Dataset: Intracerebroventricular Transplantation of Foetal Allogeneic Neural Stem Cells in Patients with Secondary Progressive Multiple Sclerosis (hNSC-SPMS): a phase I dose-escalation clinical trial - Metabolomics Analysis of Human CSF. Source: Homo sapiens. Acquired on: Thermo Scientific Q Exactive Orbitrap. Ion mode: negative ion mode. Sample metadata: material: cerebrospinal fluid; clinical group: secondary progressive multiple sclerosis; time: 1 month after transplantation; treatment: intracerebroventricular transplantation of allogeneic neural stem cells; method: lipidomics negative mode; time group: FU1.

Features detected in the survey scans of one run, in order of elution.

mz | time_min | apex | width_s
255.172 | 4.01 | 8.6e3 | 11
135.044 | 4.01 | 7.6e3 | 5
391.192 | 4.01 | 7.1e3 | 2
182.093 | 4.02 | 1.0e4 | 21
274.167 | 4.02 | 1.0e4 | 26
175.968 | 4.02 | 7.0e3 | 4
140.082 | 4.02 | 6.8e3 | 5
197.118 | 4.02 | 9.8e3 | 19
1098.958 | 4.03 | 8.3e3 | 3
285.114 | 4.03 | 7.6e3 | 3
290.969 | 4.04 | 9.7e3 | 2
283.228 | 4.04 | 8.1e3 | 3
239.202 | 4.05 | 9.5e3 | 8
294.183 | 4.05 | 8.0e3 | 6
643.576 | 4.05 | 7.7e3 | 3
580.361 | 4.05 | 7.6e3 | 4
1014.882 | 4.05 | 7.2e3 | 5
223.377 | 4.05 | 1.4e4 | 6
502.209 | 4.05 | 8.6e3 | 9
521.392 | 4.05 | 8.5e3 | 4
222.678 | 4.05 | 8.1e3 | 4
223.120 | 4.05 | 7.8e3 | 8
647.130 | 4.06 | 1.0e4 | 8
188.092 | 4.06 | 8.1e3 | 11
126.055 | 4.07 | 1.2e4 | 62
279.233 | 4.07 | 9.9e3 | 20
292.026 | 4.07 | 8.8e3 | 3
1028.898 | 4.07 | 8.7e3 | 6
704.599 | 4.07 | 8.5e3 | 5
403.001 | 4.07 | 7.0e3 | 5
187.108 | 4.08 | 1.0e4 | 26
174.001 | 4.08 | 1.0e4 | 5
171.888 | 4.08 | 7.9e3 | 6
227.129 | 4.08 | 7.6e3 | 8
189.113 | 4.08 | 7.1e3 | 3
327.193 | 4.08 | 1.0e4 | 18
196.109 | 4.08 | 9.5e3 | 20
181.952 | 4.08 | 8.4e3 | 4
298.157 | 4.09 | 8.6e3 | 5
188.082 | 4.10 | 1.0e4 | 18
240.161 | 4.10 | 9.5e3 | 6
680.551 | 4.10 | 8.8e3 | 5
240.124 | 4.10 | 7.3e3 | 3
445.240 | 4.10 | 8.5e3 | 8
148.051 | 4.10 | 7.7e3 | 5
192.102 | 4.11 | 8.7e3 | 3
243.160 | 4.11 | 8.2e3 | 3
255.172 | 4.11 | 7.9e3 | 9
200.904 | 4.11 | 6.5e3 | 4
253.156 | 4.12 | 9.4e3 | 19
146.081 | 4.12 | 9.3e3 | 20
167.118 | 4.12 | 7.7e3 | 10
669.121 | 4.12 | 7.3e3 | 6
372.094 | 4.12 | 6.6e3 | 4
177.066 | 4.12 | 9.9e3 | 6
131.070 | 4.12 | 9.7e3 | 13
231.090 | 4.12 | 9.6e3 | 17
431.033 | 4.12 | 9.5e3 | 17
505.052 | 4.12 | 8.8e3 | 12
192.077 | 4.12 | 8.6e3 | 7
168.077 | 4.12 | 8.1e3 | 7
184.134 | 4.12 | 6.9e3 | 5
173.092 | 4.13 | 2.1e4 | 80
156.980 | 4.13 | 7.3e3 | 3
702.543 | 4.14 | 9.4e3 | 15
135.055 | 4.14 | 8.2e3 | 8
204.124 | 4.14 | 7.6e3 | 11
454.173 | 4.14 | 7.5e3 | 4
365.219 | 4.14 | 7.0e3 | 5
283.228 | 4.15 | 7.5e3 | 3
207.087 | 4.15 | 7.1e3 | 7
1000.866 | 4.15 | 1.1e4 | 13
182.118 | 4.15 | 9.5e3 | 14
418.196 | 4.15 | 7.9e3 | 6
162.066 | 4.15 | 6.7e3 | 4
717.614 | 4.15 | 6.5e3 | 4
1097.956 | 4.16 | 9.4e3 | 9
148.051 | 4.16 | 8.6e3 | 2
159.077 | 4.17 | 1.7e4 | 71
235.145 | 4.17 | 1.0e4 | 11
152.082 | 4.17 | 9.3e3 | 13
469.029 | 4.17 | 8.6e3 | 4
142.050 | 4.17 | 8.3e3 | 10
180.077 | 4.17 | 8.1e3 | 3
132.056 | 4.17 | 7.7e3 | 3
265.156 | 4.18 | 9.1e3 | 5
201.124 | 4.18 | 7.6e3 | 5
222.678 | 4.18 | 7.5e3 | 3
223.377 | 4.18 | 1.3e4 | 5
534.355 | 4.18 | 1.2e4 | 44
238.145 | 4.18 | 8.3e3 | 3
955.863 | 4.19 | 2.4e4 | 36
217.119 | 4.20 | 1.7e4 | 46
259.122 | 4.20 | 8.8e3 | 6
704.599 | 4.20 | 7.7e3 | 7
171.121 | 4.20 | 7.4e3 | 4
171.077 | 4.21 | 1.2e4 | 84
503.203 | 4.21 | 1.1e4 | 3
198.124 | 4.21 | 1.0e4 | 18
175.097 | 4.21 | 1.0e4 | 3
219.114 | 4.21 | 9.6e3 | 30
1098.958 | 4.21 | 9.5e3 | 11
140.082 | 4.21 | 8.6e3 | 6
267.135 | 4.21 | 7.7e3 | 9
444.245 | 4.21 | 7.7e3 | 4
243.135 | 4.22 | 9.9e3 | 22
669.121 | 4.22 | 8.5e3 | 3
179.991 | 4.22 | 7.8e3 | 3
481.302 | 4.22 | 7.4e3 | 5
285.114 | 4.22 | 7.1e3 | 7
221.067 | 4.22 | 1.3e4 | 75
286.203 | 4.22 | 1.0e4 | 4
234.125 | 4.22 | 9.6e3 | 15
250.145 | 4.22 | 9.4e3 | 8
327.193 | 4.22 | 8.9e3 | 5
239.202 | 4.22 | 8.8e3 | 5
182.093 | 4.23 | 9.4e3 | 12
131.070 | 4.23 | 8.9e3 | 5
859.707 | 4.23 | 7.9e3 | 3
953.859 | 4.24 | 6.2e4 | 39
292.026 | 4.24 | 1.1e4 | 15
223.109 | 4.24 | 1.0e4 | 12
147.055 | 4.24 | 7.6e3 | 7
207.011 | 4.24 | 1.7e4 | 64
999.865 | 4.24 | 1.3e4 | 16
152.082 | 4.24 | 1.0e4 | 8
213.113 | 4.24 | 9.1e3 | 8
1028.898 | 4.24 | 7.4e3 | 2
232.965 | 4.25 | 1.4e4 | 37
243.160 | 4.25 | 1.1e4 | 8
455.202 | 4.25 | 9.6e3 | 2
391.192 | 4.25 | 8.6e3 | 4
585.286 | 4.25 | 8.1e3 | 7
521.390 | 4.25 | 8.0e3 | 12
989.836 | 4.25 | 1.3e4 | 32
1017.857 | 4.25 | 1.0e4 | 16
239.077 | 4.26 | 5.2e4 | 72
305.216 | 4.26 | 2.2e4 | 61
991.836 | 4.26 | 9.5e3 | 12
283.228 | 4.26 | 7.7e3 | 5
554.347 | 4.27 | 1.2e4 | 28
197.154 | 4.27 | 8.7e3 | 7
231.135 | 4.28 | 2.4e4 | 89
229.119 | 4.28 | 1.0e4 | 5
253.156 | 4.28 | 8.7e3 | 8
226.120 | 4.28 | 7.1e3 | 5
990.838 | 4.28 | 1.0e4 | 24
1000.868 | 4.28 | 1.0e4 | 7
720.347 | 4.28 | 7.4e3 | 6
135.055 | 4.28 | 7.3e3 | 3
391.306 | 4.29 | 1.2e4 | 20
195.077 | 4.29 | 1.0e4 | 5
339.327 | 4.29 | 1.0e4 | 2
643.576 | 4.29 | 8.1e3 | 6
210.066 | 4.29 | 7.8e3 | 4
467.287 | 4.30 | 3.3e4 | 68
453.272 | 4.30 | 2.0e4 | 61
281.125 | 4.30 | 1.8e4 | 44
142.050 | 4.30 | 9.3e3 | 2
407.266 | 4.31 | 5.6e4 | 73
376.297 | 4.31 | 2.4e4 | 52
365.164 | 4.31 | 1.8e4 | 40
292.062 | 4.31 | 1.2e4 | 46
207.139 | 4.31 | 8.8e3 | 4
142.086 | 4.31 | 7.1e3 | 5
239.159 | 4.31 | 1.3e4 | 28
680.551 | 4.31 | 1.2e4 | 21
567.007 | 4.31 | 1.0e4 | 3
719.150 | 4.31 | 9.9e3 | 17
171.888 | 4.31 | 9.9e3 | 34
730.179 | 4.31 | 9.8e3 | 6
657.158 | 4.31 | 8.4e3 | 7
250.145 | 4.31 | 7.7e3 | 5
329.289 | 4.32 | 5.0e4 | 61
954.862 | 4.32 | 4.7e4 | 38
255.822 | 4.32 | 1.7e4 | 12
1097.956 | 4.32 | 1.5e4 | 14
371.157 | 4.32 | 1.2e4 | 54
232.975 | 4.32 | 1.2e4 | 7
257.819 | 4.32 | 1.1e4 | 13
219.845 | 4.32 | 1.1e4 | 27
159.978 | 4.32 | 9.5e3 | 10
156.017 | 4.32 | 9.3e3 | 7
195.810 | 4.32 | 9.1e3 | 7
221.842 | 4.32 | 9.0e3 | 3
582.378 | 4.32 | 8.7e3 | 6
285.207 | 4.32 | 8.0e3 | 4
305.198 | 4.33 | 7.2e4 | 67
509.362 | 4.33 | 5.1e4 | 45
417.193 | 4.33 | 4.1e4 | 53
387.027 | 4.33 | 2.9e4 | 27
535.406 | 4.33 | 1.6e4 | 29
209.085 | 4.33 | 1.3e4 | 57
1016.854 | 4.33 | 1.3e4 | 32
485.004 | 4.33 | 1.2e4 | 4
956.862 | 4.33 | 1.1e4 | 31
165.939 | 4.33 | 1.1e4 | 15
171.066 | 4.33 | 1.1e4 | 49
160.097 | 4.33 | 1.0e4 | 35
353.201 | 4.33 | 9.6e3 | 6
134.894 | 4.33 | 9.6e3 | 19
285.114 | 4.33 | 9.5e3 | 13
239.202 | 4.33 | 9.1e3 | 7
159.905 | 4.33 | 9.0e3 | 10
243.053 | 4.33 | 8.4e3 | 3
536.381 | 4.33 | 7.8e3 | 5
277.185 | 4.34 | 1.0e5 | 64
375.294 | 4.34 | 9.1e4 | 59
547.423 | 4.34 | 2.5e4 | 42
299.259 | 4.34 | 2.0e4 | 69
594.376 | 4.34 | 1.3e4 | 49
223.377 | 4.34 | 1.3e4 | 5
647.130 | 4.34 | 1.3e4 | 28
197.807 | 4.34 | 1.2e4 | 36
445.240 | 4.34 | 1.2e4 | 29
475.383 | 4.34 | 1.1e4 | 6
215.093 | 4.34 | 1.1e4 | 4
295.228 | 4.34 | 1.0e4 | 4
478.294 | 4.34 | 1.0e4 | 29
388.177 | 4.34 | 9.1e3 | 7
343.192 | 4.34 | 1.9e4 | 58
365.219 | 4.34 | 1.2e4 | 28
288.031 | 4.35 | 5.7e4 | 63
288.996 | 4.35 | 2.0e4 | 27
469.030 | 4.35 | 1.6e4 | 35
454.209 | 4.35 | 1.2e4 | 22
215.129 | 4.35 | 1.1e4 | 24
301.024 | 4.35 | 1.0e4 | 23
431.033 | 4.35 | 1.0e4 | 25
478.217 | 4.36 | 8.8e3 | 8
443.243 | 4.37 | 2.5e4 | 59
512.237 | 4.37 | 2.3e4 | 44
277.067 | 4.37 | 1.1e4 | 28
505.052 | 4.37 | 9.8e3 | 12
582.105 | 4.37 | 9.7e3 | 14
649.010 | 4.37 | 9.6e3 | 5
525.112 | 4.37 | 8.7e3 | 9
669.121 | 4.37 | 8.6e3 | 6
437.209 | 4.37 | 3.1e4 | 40
403.001 | 4.37 | 1.5e4 | 27
695.300 | 4.37 | 1.2e4 | 26
548.425 | 4.37 | 1.2e4 | 10
391.192 | 4.37 | 9.8e3 | 4
519.297 | 4.38 | 1.5e4 | 32
473.219 | 4.38 | 1.0e4 | 15
297.280 | 4.38 | 7.5e3 | 2
453.206 | 4.39 | 3.5e4 | 29
365.266 | 4.39 | 1.6e4 | 86
292.204 | 4.39 | 1.5e4 | 55
282.252 | 4.39 | 1.3e4 | 56
196.098 | 4.39 | 1.0e4 | 6
174.991 | 4.39 | 8.8e3 | 15
243.135 | 4.39 | 7.4e3 | 4
181.053 | 4.39 | 1.6e4 | 48
1027.896 | 4.39 | 1.4e4 | 29
1013.880 | 4.39 | 1.3e4 | 35
463.198 | 4.39 | 1.3e4 | 59
195.933 | 4.39 | 9.0e3 | 4
146.024 | 4.39 | 7.8e3 | 3
422.191 | 4.40 | 6.2e4 | 67
265.148 | 4.40 | 6.1e4 | 66
1098.958 | 4.40 | 1.2e4 | 11
418.196 | 4.40 | 1.1e4 | 16
215.051 | 4.40 | 1.0e4 | 18
353.201 | 4.40 | 9.7e3 | 18
429.124 | 4.40 | 9.1e3 | 8
225.150 | 4.40 | 8.0e3 | 5
444.245 | 4.40 | 7.0e3 | 3
339.200 | 4.40 | 5.5e4 | 67
273.979 | 4.40 | 3.9e4 | 57
391.316 | 4.40 | 1.4e4 | 41
704.599 | 4.40 | 1.1e4 | 8
385.173 | 4.40 | 1.1e4 | 29
250.156 | 4.40 | 8.0e3 | 7
236.096 | 4.40 | 7.7e3 | 7
291.200 | 4.41 | 7.3e4 | 65
227.108 | 4.41 | 4.2e4 | 72
157.907 | 4.41 | 3.3e4 | 51
202.029 | 4.41 | 1.8e4 | 36
137.027 | 4.41 | 1.7e4 | 65
161.913 | 4.41 | 1.4e4 | 69
468.289 | 4.41 | 1.2e4 | 37
397.245 | 4.41 | 1.1e4 | 18
520.104 | 4.41 | 9.5e3 | 6
298.157 | 4.41 | 9.4e3 | 5
128.034 | 4.41 | 8.6e3 | 13
215.093 | 4.41 | 8.3e3 | 8
701.334 | 4.42 | 1.8e4 | 53
337.237 | 4.42 | 1.2e4 | 34
300.044 | 4.42 | 1.1e4 | 36
1028.898 | 4.42 | 1.1e4 | 13
221.049 | 4.42 | 9.6e3 | 9
153.022 | 4.42 | 9.1e3 | 14
191.107 | 4.42 | 8.5e3 | 4
242.140 | 4.42 | 7.7e3 | 4
311.169 | 4.43 | 1.1e5 | 68
155.910 | 4.43 | 4.2e4 | 51
453.169 | 4.43 | 3.8e4 | 54
326.188 | 4.43 | 2.5e4 | 29
165.058 | 4.43 | 1.7e4 | 59
501.088 | 4.43 | 1.5e4 | 26
285.271 | 4.43 | 1.3e4 | 80
339.327 | 4.43 | 9.5e3 | 10
582.379 | 4.43 | 8.3e3 | 4
297.153 | 4.43 | 4.5e4 | 65
455.166 | 4.43 | 1.5e4 | 29
210.066 | 4.43 | 8.8e3 | 5
526.253 | 4.44 | 6.0e4 | 59
413.155 | 4.44 | 5.9e4 | 44
263.950 | 4.44 | 3.8e4 | 32
502.209 | 4.44 | 1.4e4 | 36
582.141 | 4.44 | 9.6e3 | 8
367.359 | 4.44 | 8.7e3 | 2
375.182 | 4.45 | 6.5e4 | 66
412.162 | 4.45 | 4.3e4 | 46
166.993 | 4.45 | 3.1e4 | 80
571.112 | 4.45 | 2.8e4 | 31
293.180 | 4.45 | 2.5e4 | 59
489.250 | 4.45 | 2.1e4 | 36
279.164 | 4.45 | 8.8e3 | 4
574.110 | 4.45 | 8.1e3 | 7
142.086 | 4.45 | 7.1e3 | 2
206.974 | 4.46 | 3.5e4 | 31
417.323 | 4.46 | 1.8e4 | 30
761.391 | 4.46 | 1.6e4 | 48
290.969 | 4.46 | 1.5e4 | 28
359.150 | 4.46 | 1.5e4 | 38
357.142 | 4.46 | 1.3e4 | 61
236.985 | 4.46 | 1.3e4 | 50
1014.883 | 4.46 | 7.7e3 | 3
500.091 | 4.47 | 2.7e4 | 30
485.004 | 4.47 | 1.2e4 | 18
289.033 | 4.47 | 8.7e3 | 10
298.247 | 4.47 | 7.9e3 | 5
325.185 | 4.47 | 9.5e4 | 69
152.936 | 4.47 | 1.3e4 | 34
340.204 | 4.47 | 1.2e4 | 36
455.202 | 4.47 | 1.2e4 | 25
548.425 | 4.47 | 8.9e3 | 6
223.377 | 4.48 | 1.4e4 | 6
250.048 | 4.48 | 1.3e4 | 30
196.842 | 4.48 | 1.2e4 | 28
285.208 | 4.48 | 1.1e4 | 9
585.286 | 4.48 | 9.7e3 | 6
173.989 | 4.48 | 7.3e3 | 11
479.256 | 4.49 | 1.1e4 | 34
131.070 | 4.49 | 8.4e3 | 4
762.395 | 4.49 | 7.8e3 | 5
683.173 | 4.50 | 7.8e3 | 3
511.234 | 4.50 | 5.8e4 | 68
235.974 | 4.50 | 2.1e4 | 33
265.947 | 4.50 | 1.4e4 | 31
501.206 | 4.51 | 3.8e4 | 36
278.188 | 4.51 | 2.0e4 | 32
438.177 | 4.51 | 1.6e4 | 29
183.037 | 4.51 | 1.4e4 | 41
432.124 | 4.51 | 1.1e4 | 33
257.819 | 4.51 | 1.0e4 | 7
397.333 | 4.51 | 7.8e3 | 8
183.138 | 4.51 | 7.8e3 | 7
217.076 | 4.51 | 7.7e3 | 4
463.234 | 4.52 | 6.2e4 | 56
305.023 | 4.52 | 3.8e4 | 39
211.953 | 4.52 | 2.5e4 | 47
447.135 | 4.52 | 2.4e4 | 64
524.112 | 4.52 | 2.2e4 | 31
237.124 | 4.52 | 7.8e3 | 2
283.192 | 4.52 | 7.0e3 | 3
572.113 | 4.52 | 1.5e4 | 29
423.193 | 4.53 | 1.2e4 | 32
429.124 | 4.53 | 1.1e4 | 9
388.177 | 4.53 | 1.0e4 | 5
197.014 | 4.53 | 9.7e3 | 20
582.378 | 4.53 | 7.6e3 | 7
573.110 | 4.54 | 1.9e4 | 29
243.197 | 4.54 | 1.2e4 | 37
283.229 | 4.54 | 1.1e4 | 20
243.180 | 4.54 | 1.1e4 | 48
298.157 | 4.54 | 9.5e3 | 10
659.324 | 4.54 | 9.2e3 | 11
859.708 | 4.54 | 8.2e3 | 5
477.214 | 4.54 | 3.5e4 | 42
312.173 | 4.54 | 2.3e4 | 68
250.156 | 4.54 | 8.7e3 | 3
285.114 | 4.54 | 8.5e3 | 4
321.211 | 4.54 | 7.8e3 | 4
238.990 | 4.54 | 6.9e3 | 2
152.082 | 4.54 | 6.8e3 | 4
198.907 | 4.55 | 2.2e4 | 50
719.344 | 4.55 | 1.5e4 | 34
667.142 | 4.55 | 9.9e3 | 2
126.055 | 4.55 | 8.9e3 | 13
139.006 | 4.56 | 4.6e4 | 64
126.904 | 4.56 | 3.8e4 | 73
439.153 | 4.56 | 1.5e4 | 50
301.145 | 4.56 | 6.6e4 | 71
283.192 | 4.56 | 9.0e3 | 10
159.905 | 4.56 | 9.0e3 | 17
221.049 | 4.56 | 7.5e3 | 6
503.202 | 4.57 | 1.3e4 | 26
